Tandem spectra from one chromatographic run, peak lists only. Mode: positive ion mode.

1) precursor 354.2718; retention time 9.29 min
100.112	100
102.091	10
105.032	23
129.100	19
199.179	16
210.149	9
234.181	29
252.230	13
290.725	22
297.255	29
298.252	11
340.259	24
350.229	10
352.262	30

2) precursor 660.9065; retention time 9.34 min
102.067	43
117.090	28
124.080	49
129.102	18
133.085	100
144.076	17
146.093	40
155.098	25
166.090	19
177.112	63
221.139	23
328.223	24
356.218	58
469.302	28

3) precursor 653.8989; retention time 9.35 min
102.067	53
117.090	26
124.080	62
133.085	100
144.076	21
146.093	38
155.099	20
168.107	18
177.112	53
221.140	17
225.123	21
337.246	43
342.202	34
455.286	17

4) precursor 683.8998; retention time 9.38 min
102.066	56
117.090	24
124.080	53
133.085	100
146.093	38
168.107	22
177.112	47
252.268	27
253.155	42
270.279	67
271.166	22
342.238	34
370.233	92
483.317	44

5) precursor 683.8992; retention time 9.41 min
102.066	41
117.090	31
124.080	44
133.086	94
146.093	34
155.099	26
177.113	52
253.155	49
270.279	61
271.165	34
342.239	36
370.234	100
483.319	47
683.898	34

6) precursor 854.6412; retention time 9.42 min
100.111	65
133.086	5
156.101	5
213.196	6
224.164	22
241.191	14
368.291	100
369.294	27
437.193	16
438.197	5
495.390	32
496.393	12
622.489	11
623.493	4

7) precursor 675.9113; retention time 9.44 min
187.039	13
203.085	13
219.080	20
231.080	26
247.076	9
265.086	87
266.089	16
293.081	77
294.084	13
328.223	9
339.123	100
340.126	21
356.218	21
469.302	11

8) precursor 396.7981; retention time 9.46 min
101.070	18
115.054	30
129.064	15
130.050	100
131.050	17
147.076	25
187.039	28
191.087	33
203.087	17
219.081	61
220.084	14
231.081	23
265.087	43
293.084	20

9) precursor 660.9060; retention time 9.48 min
102.066	14
129.102	23
133.085	27
177.112	14
200.128	21
239.139	21
257.150	13
328.223	38
356.218	100
357.221	17
469.302	62
470.305	16
561.351	25
561.852	15

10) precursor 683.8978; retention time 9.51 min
124.080	19
133.086	35
143.117	22
177.112	19
253.155	41
267.170	55
271.165	25
285.181	33
356.254	35
370.233	33
384.249	100
385.252	19
497.333	53
683.900	18

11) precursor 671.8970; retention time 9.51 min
99.080	18
102.067	39
117.090	29
124.080	43
133.085	100
146.093	29
155.099	20
157.122	19
177.112	53
220.088	17
221.138	20
356.218	17
442.158	17
671.901	15

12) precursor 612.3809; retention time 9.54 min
102.066	61
117.090	26
124.080	47
133.085	100
146.094	35
177.112	45
189.055	26
280.109	28
328.224	31
354.276	29
356.218	73
381.043	45
417.825	29
469.303	41

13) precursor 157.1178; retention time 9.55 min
95.049	4
115.054	100
116.061	39
117.065	5
126.048	11
127.054	36
128.061	40
129.043	7
129.067	10
130.068	4
144.056	42
145.061	9
155.059	69
155.090	5

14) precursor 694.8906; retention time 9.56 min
102.066	32
117.090	39
124.080	56
133.085	100
146.094	35
168.107	22
177.112	47
221.140	23
253.154	26
267.171	56
285.181	27
384.248	65
497.333	28
694.892	93

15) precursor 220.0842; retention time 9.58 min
165.070	10
189.070	16
190.077	13
191.085	100
192.092	33
193.096	5

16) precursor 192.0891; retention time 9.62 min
115.055	6
152.061	8
163.087	5
164.062	3
164.108	4
165.070	48
166.074	5
176.063	3
178.077	3
189.070	89
190.077	44
192.092	100

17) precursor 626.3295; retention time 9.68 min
102.067	19
115.075	2
117.090	4
124.080	15
133.086	23
144.077	4
146.093	8
155.099	4
166.090	3
168.107	3
177.112	7
221.138	2
598.341	3
626.334	100

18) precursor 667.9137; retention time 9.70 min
102.066	50
117.090	24
124.080	52
133.085	100
146.093	37
155.099	23
168.107	15
177.112	49
221.138	18
253.154	55
271.166	36
342.239	22
370.234	71
483.317	33

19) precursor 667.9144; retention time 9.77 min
99.079	19
102.066	47
117.090	29
124.080	46
129.101	21
133.085	100
146.093	31
155.099	20
177.112	53
221.138	20
253.155	26
342.238	33
370.234	92
483.317	41

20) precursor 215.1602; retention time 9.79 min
98.058	8
114.045	9
115.053	12
142.064	5
143.052	5
143.083	7
165.066	5
189.070	12
190.076	13
191.086	100
192.093	23
202.077	5
203.083	6
206.106	5

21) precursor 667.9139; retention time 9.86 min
102.066	52
117.090	25
124.080	60
129.101	16
133.085	100
146.093	36
155.099	22
168.107	16
177.112	50
221.138	20
356.218	27
370.233	32
469.302	19
483.316	21

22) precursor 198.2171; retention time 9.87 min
96.960	25
97.100	100
98.062	33
98.103	29
107.047	42
113.960	28
121.076	31
122.082	38
124.110	28
131.978	39
141.135	32
141.970	62
154.072	26
192.090	34

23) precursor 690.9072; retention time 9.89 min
102.066	50
117.090	27
124.080	57
133.086	100
144.076	18
146.094	31
155.099	18
177.112	54
221.138	19
267.171	45
285.181	25
384.249	26
398.264	28
511.348	18

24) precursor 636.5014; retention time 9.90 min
99.079	8
102.066	65
117.090	24
124.080	67
129.101	22
133.085	100
144.076	14
146.093	34
155.099	18
166.090	12
168.106	12
177.112	36
243.182	10
636.505	9

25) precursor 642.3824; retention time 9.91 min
99.079	11
102.066	68
117.090	17
124.080	58
133.085	100
144.076	15
146.094	29
155.099	16
168.107	14
177.113	39
196.133	11
221.138	11
267.170	16
363.262	12

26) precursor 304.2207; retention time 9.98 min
105.068	25
115.024	20
134.955	25
136.976	26
215.107	45
216.114	45
222.114	28
236.113	22
245.118	100
252.128	45
275.130	77
286.146	30
287.065	27
301.270	25

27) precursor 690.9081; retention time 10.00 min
99.079	12
102.066	45
117.090	26
124.080	52
133.085	100
144.076	15
146.093	33
155.099	21
166.090	15
168.107	15
177.112	53
188.103	17
221.139	19
686.893	11

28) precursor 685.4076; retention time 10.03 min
102.067	47
117.090	25
124.080	47
133.085	100
144.077	18
146.093	33
155.099	20
177.113	52
221.138	20
253.155	39
271.165	22
342.239	16
370.234	48
483.317	22

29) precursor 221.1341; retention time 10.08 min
95.083	4
115.053	9
155.067	4
158.070	5
165.069	13
189.069	12
190.078	11
191.085	100
192.092	23
193.094	9
202.075	5
204.089	5
209.074	6
219.080	6

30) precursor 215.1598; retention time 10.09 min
97.965	8
114.092	10
115.054	18
129.069	9
144.996	9
152.062	8
157.163	7
165.066	10
186.055	7
189.075	7
190.079	16
191.085	100
192.093	17
204.093	23

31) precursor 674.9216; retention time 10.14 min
102.066	50
117.090	20
124.080	54
133.085	100
144.076	14
146.093	32
155.099	21
166.090	13
168.107	16
177.112	47
221.138	18
253.154	14
370.233	19
384.250	24

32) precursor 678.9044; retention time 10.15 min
102.066	49
117.090	20
124.080	53
133.085	100
146.093	39
155.098	25
166.090	16
168.107	17
177.112	54
199.126	12
221.139	19
253.155	11
370.234	18
384.249	18

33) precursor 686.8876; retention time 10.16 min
102.066	46
117.090	23
124.080	56
133.085	100
144.076	14
146.094	35
155.099	22
166.090	15
168.107	19
177.112	52
188.103	11
199.126	15
221.138	22
686.892	14

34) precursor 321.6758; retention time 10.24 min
105.072	48
129.100	65
130.083	48
188.001	52
214.142	46
273.171	63
274.153	50
283.075	48
283.158	62
291.686	72
295.686	50
296.182	55
304.686	100
313.689	98

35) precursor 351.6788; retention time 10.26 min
95.085	50
97.100	7
107.084	6
109.100	29
119.085	4
123.116	9
130.085	4
132.101	100
133.101	5
165.163	6
189.164	6
292.264	3
338.268	3

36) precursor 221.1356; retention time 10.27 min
95.085	23
96.086	8
97.991	7
103.052	9
105.042	8
115.053	18
118.040	10
124.041	10
129.014	7
142.057	7
165.069	11
189.071	28
191.085	100
192.092	35

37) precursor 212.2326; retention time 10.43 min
98.059	100
98.096	16
110.059	32
115.051	54
116.060	15
118.965	19
130.998	16
138.126	27
138.143	18
138.930	18
154.076	33
164.070	37
170.911	18
199.113	20

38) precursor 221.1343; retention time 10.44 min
95.050	12
118.042	20
120.036	11
121.064	9
134.956	9
134.979	10
147.956	12
157.100	9
165.068	9
189.070	22
190.077	40
191.086	100
192.093	25
193.093	11

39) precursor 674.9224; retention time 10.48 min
102.067	50
117.090	23
124.080	59
133.085	100
146.093	37
155.099	21
166.090	14
168.107	16
177.112	50
221.139	21
267.170	20
285.181	13
384.250	27
497.333	15

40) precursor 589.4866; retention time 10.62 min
99.079	11
102.066	66
115.075	8
117.090	22
124.080	60
133.085	91
144.077	10
146.093	27
155.099	14
166.090	9
168.108	11
177.112	29
306.241	100
307.244	21

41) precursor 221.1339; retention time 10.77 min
96.935	24
97.989	13
112.966	14
131.074	13
134.953	16
143.974	13
155.047	12
155.060	18
165.068	17
189.070	47
190.074	39
191.087	100
192.091	39
204.127	19

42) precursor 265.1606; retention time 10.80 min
95.060	24
95.085	44
97.100	28
97.991	23
110.070	29
110.979	19
116.051	21
121.061	23
165.064	20
191.085	100
192.093	71
193.095	40
202.080	45
221.091	23

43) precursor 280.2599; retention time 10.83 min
95.085	32
109.100	18
149.022	13
191.086	59
192.093	84
193.098	10
202.077	19
203.085	25
204.093	12
205.100	15
219.079	11
220.088	100
221.091	16
238.254	23

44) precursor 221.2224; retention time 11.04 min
95.083	21
96.029	20
114.039	16
115.053	14
128.964	19
137.965	28
146.056	19
165.066	27
189.070	19
190.072	16
191.086	100
192.094	28
202.079	15
204.095	17

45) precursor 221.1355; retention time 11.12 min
100.034	14
105.033	8
115.052	13
122.107	10
141.932	9
148.076	14
148.107	9
165.070	15
189.074	13
190.076	18
191.087	100
192.089	19
205.097	9
207.034	11

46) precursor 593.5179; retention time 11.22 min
102.066	26
115.074	3
117.090	5
124.080	20
133.086	33
146.094	11
155.099	8
177.112	11
308.256	100
309.260	19

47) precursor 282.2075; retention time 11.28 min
97.100	12
191.086	12
192.093	23
193.096	4
202.077	5
203.085	5
204.091	3
220.088	25
226.253	100
227.257	5
268.264	8

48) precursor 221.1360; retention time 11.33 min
97.947	13
97.996	9
103.051	12
107.048	8
117.076	8
127.083	11
149.042	10
162.907	9
189.072	9
190.076	30
191.087	100
192.092	41
193.097	16
202.079	9

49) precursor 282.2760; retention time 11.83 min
97.099	10
105.032	11
190.077	7
191.085	59
192.093	88
193.096	18
202.077	23
203.086	36
205.100	15
219.081	10
220.088	100
221.092	21
235.111	8
240.270	16

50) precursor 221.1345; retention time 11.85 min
95.085	18
104.930	9
112.078	11
118.070	15
123.067	10
123.946	10
125.947	14
142.938	11
146.108	14
165.071	20
181.931	9
190.078	20
191.084	100
192.095	27

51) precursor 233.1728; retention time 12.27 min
95.059	100
96.065	6
107.060	16
108.065	5
109.074	4
118.965	3
122.083	5
192.093	3
200.061	3
203.084	4
205.100	3
206.096	3
207.184	7

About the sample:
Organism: Photorhabdus or Xenorhabdus
Mass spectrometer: impact
Preparation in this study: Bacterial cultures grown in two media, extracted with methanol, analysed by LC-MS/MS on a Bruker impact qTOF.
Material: bacterial culture extract
Extract: methanol
Method: Bruker impact qTOF LC-MS/MS
Data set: PhotoXeno Thai screen
